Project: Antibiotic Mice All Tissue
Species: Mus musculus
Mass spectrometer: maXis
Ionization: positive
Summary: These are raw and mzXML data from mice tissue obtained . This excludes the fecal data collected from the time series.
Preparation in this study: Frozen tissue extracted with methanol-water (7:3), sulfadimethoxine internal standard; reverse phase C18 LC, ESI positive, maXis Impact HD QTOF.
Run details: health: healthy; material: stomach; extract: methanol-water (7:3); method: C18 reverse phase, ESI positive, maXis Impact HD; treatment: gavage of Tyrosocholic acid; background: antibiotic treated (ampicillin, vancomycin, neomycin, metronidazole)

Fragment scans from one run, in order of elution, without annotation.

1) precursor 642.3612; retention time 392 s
m/z:339.2872 | rel_int:100
m/z:188.0910 | rel_int:55
m/z:340.2909 | rel_int:27
m/z:152.0695 | rel_int:26
m/z:558.3160 | rel_int:25
m/z:206.1000 | rel_int:15
m/z:220.0364 | rel_int:11
m/z:140.0713 | rel_int:11
m/z:540.3003 | rel_int:10
m/z:122.0601 | rel_int:9
m/z:559.3188 | rel_int:8
m/z:134.0592 | rel_int:7
m/z:606.3436 | rel_int:7
m/z:106.0676 | rel_int:5
m/z:189.0938 | rel_int:5
m/z:170.0791 | rel_int:4
m/z:541.3084 | rel_int:4
m/z:341.2956 | rel_int:4
m/z:294.0730 | rel_int:4

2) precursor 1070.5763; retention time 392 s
m/z:468.3413 | rel_int:100
m/z:469.3493 | rel_int:30
m/z:313.2715 | rel_int:23
m/z:498.2772 | rel_int:18
m/z:480.2701 | rel_int:15
m/z:104.1067 | rel_int:10
m/z:106.0520 | rel_int:8
m/z:466.3274 | rel_int:8
m/z:462.2947 | rel_int:7
m/z:393.2383 | rel_int:6
m/z:468.2749 | rel_int:5
m/z:499.2863 | rel_int:5
m/z:314.2779 | rel_int:5
m/z:469.2969 | rel_int:5
m/z:394.2391 | rel_int:5
m/z:184.0704 | rel_int:4
m/z:155.0134 | rel_int:4
m/z:499.2545 | rel_int:4
m/z:467.3304 | rel_int:4
m/z:470.3603 | rel_int:4
m/z:260.0510 | rel_int:4
m/z:496.3335 | rel_int:4
m/z:584.3542 | rel_int:3
m/z:602.3774 | rel_int:3

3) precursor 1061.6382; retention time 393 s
m/z:466.3268 | rel_int:100
m/z:600.3499 | rel_int:62
m/z:516.3087 | rel_int:31
m/z:564.3273 | rel_int:28
m/z:601.3532 | rel_int:18
m/z:582.3380 | rel_int:13
m/z:467.3338 | rel_int:12
m/z:565.3314 | rel_int:8
m/z:462.2980 | rel_int:6
m/z:546.3130 | rel_int:5
m/z:517.3147 | rel_int:5
m/z:206.1017 | rel_int:4
m/z:184.0736 | rel_int:4
m/z:566.3337 | rel_int:3
m/z:602.3567 | rel_int:3

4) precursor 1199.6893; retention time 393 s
m/z:600.3481 | rel_int:100
m/z:601.3491 | rel_int:27
m/z:516.3038 | rel_int:19
m/z:564.3298 | rel_int:18
m/z:582.3394 | rel_int:13
m/z:602.3497 | rel_int:7
m/z:600.2758 | rel_int:6
m/z:565.3297 | rel_int:6
m/z:517.3078 | rel_int:6

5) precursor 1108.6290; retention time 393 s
m/z:600.3480 | rel_int:100
m/z:466.3265 | rel_int:87
m/z:516.3077 | rel_int:47
m/z:564.3296 | rel_int:43
m/z:601.3521 | rel_int:30
m/z:467.3320 | rel_int:28
m/z:508.3379 | rel_int:24
m/z:582.3389 | rel_int:19
m/z:517.3109 | rel_int:15
m/z:152.0692 | rel_int:13
m/z:565.3356 | rel_int:11
m/z:509.3336 | rel_int:11
m/z:546.3198 | rel_int:10
m/z:468.3405 | rel_int:9
m/z:184.0766 | rel_int:8
m/z:602.3641 | rel_int:8
m/z:642.3560 | rel_int:8
m/z:188.0887 | rel_int:6
m/z:206.1080 | rel_int:6
m/z:643.3654 | rel_int:6
m/z:583.3324 | rel_int:5
m/z:566.3267 | rel_int:5
m/z:339.2908 | rel_int:4
m/z:600.2391 | rel_int:4
m/z:438.2816 | rel_int:4
m/z:496.3398 | rel_int:4
m/z:340.2923 | rel_int:3
m/z:603.3531 | rel_int:3

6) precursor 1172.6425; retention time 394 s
m/z:600.3535 | rel_int:100
m/z:516.3036 | rel_int:45
m/z:601.3579 | rel_int:29
m/z:564.3286 | rel_int:28
m/z:496.3440 | rel_int:24
m/z:582.3426 | rel_int:17
m/z:583.3397 | rel_int:12
m/z:565.3324 | rel_int:11
m/z:184.0701 | rel_int:9
m/z:517.3054 | rel_int:7
m/z:438.2984 | rel_int:7
m/z:546.3353 | rel_int:6
m/z:600.2423 | rel_int:6
m/z:600.2830 | rel_int:5
m/z:497.3475 | rel_int:4
m/z:339.2833 | rel_int:4
m/z:546.3085 | rel_int:4
m/z:564.2877 | rel_int:4
m/z:602.3413 | rel_int:4
m/z:466.3296 | rel_int:4
m/z:582.2363 | rel_int:4
m/z:584.3613 | rel_int:4
m/z:468.3440 | rel_int:3
m/z:571.3406 | rel_int:3
m/z:585.3406 | rel_int:3
m/z:581.2863 | rel_int:3

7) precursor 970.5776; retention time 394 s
m/z:466.3267 | rel_int:100
m/z:184.0723 | rel_int:44
m/z:462.2955 | rel_int:34
m/z:518.3164 | rel_int:28
m/z:508.3366 | rel_int:23
m/z:496.3320 | rel_int:20
m/z:467.3361 | rel_int:19
m/z:478.3276 | rel_int:18
m/z:104.1055 | rel_int:16
m/z:463.2993 | rel_int:15
m/z:506.3546 | rel_int:11
m/z:520.3402 | rel_int:11
m/z:497.3392 | rel_int:11
m/z:519.3170 | rel_int:8
m/z:507.3683 | rel_int:8
m/z:469.3444 | rel_int:6
m/z:488.3135 | rel_int:6
m/z:308.2887 | rel_int:6
m/z:509.3377 | rel_int:5
m/z:460.2538 | rel_int:4
m/z:290.2771 | rel_int:4
m/z:488.2720 | rel_int:4
m/z:240.0945 | rel_int:3
m/z:152.0652 | rel_int:3

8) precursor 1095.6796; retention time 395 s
m/z:496.3389 | rel_int:100
m/z:184.0730 | rel_int:34
m/z:497.3434 | rel_int:24
m/z:498.3458 | rel_int:4
m/z:642.3645 | rel_int:3

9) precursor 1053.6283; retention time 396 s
m/z:454.2932 | rel_int:100
m/z:600.3498 | rel_int:57
m/z:516.3088 | rel_int:43
m/z:313.2736 | rel_int:36
m/z:455.2956 | rel_int:23
m/z:564.3286 | rel_int:20
m/z:436.2823 | rel_int:19
m/z:601.3531 | rel_int:18
m/z:517.3134 | rel_int:13
m/z:582.3391 | rel_int:12
m/z:314.2769 | rel_int:8
m/z:184.0712 | rel_int:6
m/z:438.2926 | rel_int:6
m/z:583.3425 | rel_int:5
m/z:546.3213 | rel_int:5
m/z:456.2908 | rel_int:4
m/z:152.0691 | rel_int:3
m/z:565.3441 | rel_int:3
m/z:437.2823 | rel_int:3
m/z:216.0627 | rel_int:3

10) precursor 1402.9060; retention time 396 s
m/z:496.3403 | rel_int:100
m/z:497.3413 | rel_int:36
m/z:949.6326 | rel_int:19
m/z:454.2931 | rel_int:13
m/z:950.6246 | rel_int:8
m/z:907.5701 | rel_int:7
m/z:498.3369 | rel_int:5
m/z:455.2914 | rel_int:4
m/z:951.6058 | rel_int:4
m/z:184.0733 | rel_int:4
m/z:496.2409 | rel_int:3

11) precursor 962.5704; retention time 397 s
m/z:454.2912 | rel_int:100
m/z:313.2727 | rel_int:65
m/z:436.2815 | rel_int:29
m/z:455.2971 | rel_int:25
m/z:314.2763 | rel_int:12
m/z:393.2413 | rel_int:9
m/z:437.2857 | rel_int:8
m/z:216.0637 | rel_int:6
m/z:456.3099 | rel_int:5
m/z:184.0750 | rel_int:5
m/z:496.3427 | rel_int:5
m/z:506.3630 | rel_int:4
m/z:505.3472 | rel_int:4
m/z:466.3343 | rel_int:3
m/z:508.3404 | rel_int:3
m/z:282.2782 | rel_int:3

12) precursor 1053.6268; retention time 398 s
m/z:454.2932 | rel_int:100
m/z:516.3075 | rel_int:99
m/z:600.3485 | rel_int:95
m/z:313.2753 | rel_int:38
m/z:436.2822 | rel_int:32
m/z:582.3381 | rel_int:31
m/z:517.3102 | rel_int:30
m/z:455.2915 | rel_int:26
m/z:601.3553 | rel_int:20
m/z:564.3366 | rel_int:20
m/z:583.3446 | rel_int:15
m/z:184.0759 | rel_int:13
m/z:602.3646 | rel_int:10
m/z:314.2751 | rel_int:10
m/z:546.3132 | rel_int:9
m/z:206.1030 | rel_int:8
m/z:456.3029 | rel_int:8
m/z:216.0682 | rel_int:8
m/z:496.3394 | rel_int:7
m/z:438.2987 | rel_int:7
m/z:546.3459 | rel_int:7
m/z:547.3241 | rel_int:7
m/z:339.2856 | rel_int:6
m/z:542.3027 | rel_int:6
m/z:437.2846 | rel_int:5
m/z:393.2440 | rel_int:5
m/z:565.3347 | rel_int:5
m/z:520.3505 | rel_int:4
m/z:566.3426 | rel_int:4
m/z:570.3576 | rel_int:4
m/z:337.2743 | rel_int:4
m/z:176.0917 | rel_int:3
m/z:313.0365 | rel_int:3
m/z:207.1024 | rel_int:3
